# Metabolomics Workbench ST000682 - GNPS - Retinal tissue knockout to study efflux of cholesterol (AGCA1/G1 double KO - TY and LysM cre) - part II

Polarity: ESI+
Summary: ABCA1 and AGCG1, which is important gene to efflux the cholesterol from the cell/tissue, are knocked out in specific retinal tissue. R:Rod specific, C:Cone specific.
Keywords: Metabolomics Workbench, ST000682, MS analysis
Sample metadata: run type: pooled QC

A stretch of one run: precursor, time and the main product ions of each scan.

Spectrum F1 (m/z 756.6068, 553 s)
strong (>30%): 642.637 756.610
medium (5-30%): 355.252 361.356 696.587 745.739
weak (<5%): 362.359

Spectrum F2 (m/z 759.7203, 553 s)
strong (>30%): 642.637 696.586 756.612
medium (5-30%): 355.253 373.267
weak (<5%): 640.633

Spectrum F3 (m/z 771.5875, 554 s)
strong (>30%): 642.635 696.589 756.609 771.583
medium (5-30%): 355.252 431.285 640.636 711.560 759.606 759.733
weak (<5%): 370.227

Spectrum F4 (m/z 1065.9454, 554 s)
strong (>30%): 391.285 640.628 675.668 756.609 771.580 1065.947
medium (5-30%): 149.022 360.351 431.286 642.636 696.596 711.564 771.709
weak (<5%): 279.159 355.252 370.228 753.570 759.731

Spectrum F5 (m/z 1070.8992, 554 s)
strong (>30%): 391.284 413.266 640.631 680.622 1070.902
medium (5-30%): 675.668 756.612 771.587 1065.951
weak (<5%): 642.634

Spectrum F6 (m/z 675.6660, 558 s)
strong (>30%): 640.630
medium (5-30%): 360.353 675.668

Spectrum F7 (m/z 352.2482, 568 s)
strong (>30%): 74.098
medium (5-30%): 352.244

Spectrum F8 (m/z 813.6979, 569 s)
strong (>30%): 197.080 603.535 796.632
medium (5-30%): 198.083 237.111 492.404 603.444 628.536 778.625
weak (<5%): 149.132

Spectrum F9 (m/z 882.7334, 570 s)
strong (>30%): 813.663 833.588
medium (5-30%): 197.080 603.538 796.633 833.717 882.738

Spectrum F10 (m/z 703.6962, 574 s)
strong (>30%): 668.660 699.494
medium (5-30%): 149.022 579.537 601.517 664.632 699.641
weak (<5%): 699.590

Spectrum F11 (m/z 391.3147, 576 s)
strong (>30%): 149.023
medium (5-30%): 167.033 279.159

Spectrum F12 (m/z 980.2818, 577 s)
strong (>30%): 980.278
medium (5-30%): 299.062 355.071 429.089 503.108
weak (<5%): 221.084 225.043 239.095 281.051 295.103 341.017 359.029 369.122 415.038 579.534 734.574 963.252 977.142

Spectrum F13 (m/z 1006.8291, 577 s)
strong (>30%): 980.282
medium (5-30%): 299.061 355.070 359.030 429.089 503.104 1006.818

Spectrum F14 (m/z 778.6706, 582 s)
strong (>30%): 478.387 743.619 778.665
medium (5-30%): 239.059 255.053 271.047 479.302 491.340 507.334 507.437 761.634
weak (<5%): 521.466 731.584

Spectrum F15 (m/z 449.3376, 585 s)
strong (>30%): 59.062 149.023
medium (5-30%): 121.028 449.341

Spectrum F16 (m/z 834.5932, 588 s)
strong (>30%): 834.603
medium (5-30%): 184.073 467.411 523.477 740.684
weak (<5%): 439.379 495.442 551.511 579.532 625.521 740.461 740.563

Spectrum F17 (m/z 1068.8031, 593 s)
strong (>30%): 1054.303
medium (5-30%): 299.062 355.070 429.089 503.106 1068.790
weak (<5%): 239.095 1037.274

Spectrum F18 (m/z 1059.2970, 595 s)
strong (>30%): 885.673 1059.292
medium (5-30%): 355.070 357.069 973.728 974.737
weak (<5%): 299.063 301.059 356.072 358.069 429.088 430.091 431.085 432.090 504.110 505.107 506.107 1041.282

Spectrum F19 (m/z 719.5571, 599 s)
strong (>30%): 149.023
medium (5-30%): 132.138 158.963 181.981 195.100 205.016 205.990 563.449 574.463 619.476
weak (<5%): 206.989 251.134 719.566

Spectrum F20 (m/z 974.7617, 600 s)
strong (>30%): 875.711 921.766
medium (5-30%): 742.009
weak (<5%): 576.509

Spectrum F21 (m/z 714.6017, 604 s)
strong (>30%): 369.351 714.606
medium (5-30%): 147.116 149.025 161.131 189.162 243.205 380.217 380.284 380.307
weak (<5%): 135.117 385.332

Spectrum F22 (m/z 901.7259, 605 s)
strong (>30%): 899.718 901.726
medium (5-30%): 549.486 820.735 896.764
weak (<5%): 521.460 523.473 547.472 575.502 597.487 599.507 601.518 794.727 799.684 879.742

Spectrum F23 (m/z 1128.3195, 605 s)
strong (>30%): 1128.317
medium (5-30%): 355.070 429.088 503.108 1111.292
weak (<5%): 221.084 239.094 281.051 295.103 299.062 341.018 359.028 369.122 415.037 577.127 651.145 901.729 1124.711

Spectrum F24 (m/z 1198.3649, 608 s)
strong (>30%): 1133.311
medium (5-30%): 951.743 1181.333

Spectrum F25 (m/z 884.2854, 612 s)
strong (>30%): 808.740 884.284
medium (5-30%): 535.472 537.487 549.490 563.506 579.823 580.829 581.835 611.879 612.882 808.579
weak (<5%): 509.462 523.472 551.508 613.887

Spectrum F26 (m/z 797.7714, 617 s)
strong (>30%): 523.472 524.476 551.504 552.507
medium (5-30%): 495.442 537.490
weak (<5%): 496.446 538.493 579.539

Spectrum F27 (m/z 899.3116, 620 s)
strong (>30%): 853.729
medium (5-30%): 577.521 578.522 626.522 863.783 882.769 899.306
weak (<5%): 625.523

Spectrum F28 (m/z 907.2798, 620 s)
strong (>30%): 853.725 899.793
medium (5-30%): 577.517 578.520 626.523 863.784 882.763 898.786 899.302
weak (<5%): 600.508 625.520

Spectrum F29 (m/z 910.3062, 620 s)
strong (>30%): 899.790 907.323 910.302
medium (5-30%): 565.518 578.522 605.843 606.843 607.855 608.857 609.867 610.870 611.875 626.530 853.731 898.785 899.306 907.767
weak (<5%): 882.770

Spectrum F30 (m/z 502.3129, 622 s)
strong (>30%): 88.115 361.272 485.341 485.362 502.320
medium (5-30%): 102.130 121.067 133.093 165.095 203.179 269.224 359.187
weak (<5%): 131.084 133.084

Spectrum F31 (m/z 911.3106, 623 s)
strong (>30%): 911.309
medium (5-30%): 601.520 606.848 607.854 608.861 609.867 610.873 611.879 900.804
weak (<5%): 603.536 605.839 612.885 613.889 883.777

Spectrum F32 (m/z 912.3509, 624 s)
strong (>30%): 607.854 608.861 609.867 610.873 611.879 879.743
medium (5-30%): 612.885 613.890
weak (<5%): 606.845

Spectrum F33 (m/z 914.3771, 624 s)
strong (>30%): 609.867 610.873 611.879 612.885
medium (5-30%): 607.854 608.863 613.892 912.318

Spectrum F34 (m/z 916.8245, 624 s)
strong (>30%): 611.880 612.885 613.891
medium (5-30%): 609.868 610.875 614.896 914.331

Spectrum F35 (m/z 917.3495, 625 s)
strong (>30%): 612.885 613.891 917.346
medium (5-30%): 611.879 614.896

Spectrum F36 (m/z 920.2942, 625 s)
strong (>30%): 612.886 613.893 614.895 615.898
medium (5-30%): 611.881 616.902 917.352

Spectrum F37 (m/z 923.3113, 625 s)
strong (>30%): 923.307
medium (5-30%): 613.894 614.898 615.901 920.312
weak (<5%): 616.904 634.866

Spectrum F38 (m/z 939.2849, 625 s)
strong (>30%): 923.310 939.283

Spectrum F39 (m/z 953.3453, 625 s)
strong (>30%): 923.310 938.275 939.283
medium (5-30%): 953.340

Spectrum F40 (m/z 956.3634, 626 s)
strong (>30%): 923.308 938.274 939.283 956.360
medium (5-30%): 59.063 953.342

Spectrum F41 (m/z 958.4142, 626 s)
strong (>30%): 923.307 939.282 956.356
medium (5-30%): 59.063 938.271 953.342 956.772

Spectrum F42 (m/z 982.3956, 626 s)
strong (>30%): 958.376
medium (5-30%): 923.297 938.280 939.276 956.351 956.770

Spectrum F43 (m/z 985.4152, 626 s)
strong (>30%): 958.374
medium (5-30%): 923.310 924.312 938.272 939.280 956.361 982.273
weak (<5%): 956.757 982.809

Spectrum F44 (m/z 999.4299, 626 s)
strong (>30%): 958.373
medium (5-30%): 923.312 924.306 938.273 939.279 956.369 982.269 985.404 999.428
weak (<5%): 982.801

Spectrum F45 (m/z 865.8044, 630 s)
strong (>30%): 369.349 865.801
medium (5-30%): 59.063 714.623
weak (<5%): 714.708

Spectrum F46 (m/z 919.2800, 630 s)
strong (>30%): 613.893 614.895 865.800
medium (5-30%): 369.351 615.903 714.620

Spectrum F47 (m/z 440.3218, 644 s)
strong (>30%): 350.342
medium (5-30%): 198.990 350.230 423.244

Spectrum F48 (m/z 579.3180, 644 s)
strong (>30%): 301.141

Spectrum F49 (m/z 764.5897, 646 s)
strong (>30%): 369.352
medium (5-30%): 579.538 666.623
weak (<5%): 623.506 666.593

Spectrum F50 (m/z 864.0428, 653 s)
strong (>30%): 564.544 578.520 589.566 590.547 590.570 846.894
medium (5-30%): 59.060 563.539 589.537 814.834 828.846 846.787 846.844

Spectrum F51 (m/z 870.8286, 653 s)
strong (>30%): 582.545 870.832
medium (5-30%): 580.540 581.542 583.548
weak (<5%): 564.545 579.535 590.562 863.837

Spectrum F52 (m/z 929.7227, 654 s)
strong (>30%): 887.750 929.735
medium (5-30%): 871.771
weak (<5%): 870.830

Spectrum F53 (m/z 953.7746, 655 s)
strong (>30%): 871.773 887.748 929.733 953.770

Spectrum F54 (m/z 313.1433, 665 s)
strong (>30%): 149.022
medium (5-30%): 91.054 173.127 205.081 205.123 257.239 261.127 313.141
weak (<5%): 257.222

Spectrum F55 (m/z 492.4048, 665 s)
strong (>30%): 102.128 369.351 478.393
medium (5-30%): 380.285 492.405

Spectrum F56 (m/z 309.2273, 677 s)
strong (>30%): 226.995 309.228
medium (5-30%): 59.052 226.159 277.218
weak (<5%): 127.086 128.953 175.134 193.143 223.885 226.122 249.955 266.977 267.150 291.191 291.962 292.189

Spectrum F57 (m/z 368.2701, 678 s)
strong (>30%): 88.113 89.116 149.023
medium (5-30%): 90.119 101.062 199.966 209.081 317.117 317.192 351.245 368.270

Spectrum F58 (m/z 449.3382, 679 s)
strong (>30%): 59.062 149.023
medium (5-30%): 167.033 279.160 391.284 449.341

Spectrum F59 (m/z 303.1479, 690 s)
strong (>30%): 149.023 303.146
medium (5-30%): 181.975 205.015 242.978 261.111 261.131
weak (<5%): 155.966 158.964 178.043 181.036 196.055 200.989 201.063 205.079 260.989 261.182

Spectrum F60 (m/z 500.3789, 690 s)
strong (>30%): 380.277 500.376
medium (5-30%): 149.025 175.131 205.088 233.174 279.087 279.164 303.146 380.186 380.211 380.393 483.347
weak (<5%): 59.050

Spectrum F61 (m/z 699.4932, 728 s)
strong (>30%): 699.493
medium (5-30%): 579.536 601.518

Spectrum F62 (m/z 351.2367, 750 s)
strong (>30%): 186.995 268.998
medium (5-30%): 88.113 127.087 128.955 149.021 178.959 197.126 211.003 226.996 266.163 268.131 268.162 287.885 288.891 309.193 333.180 333.971
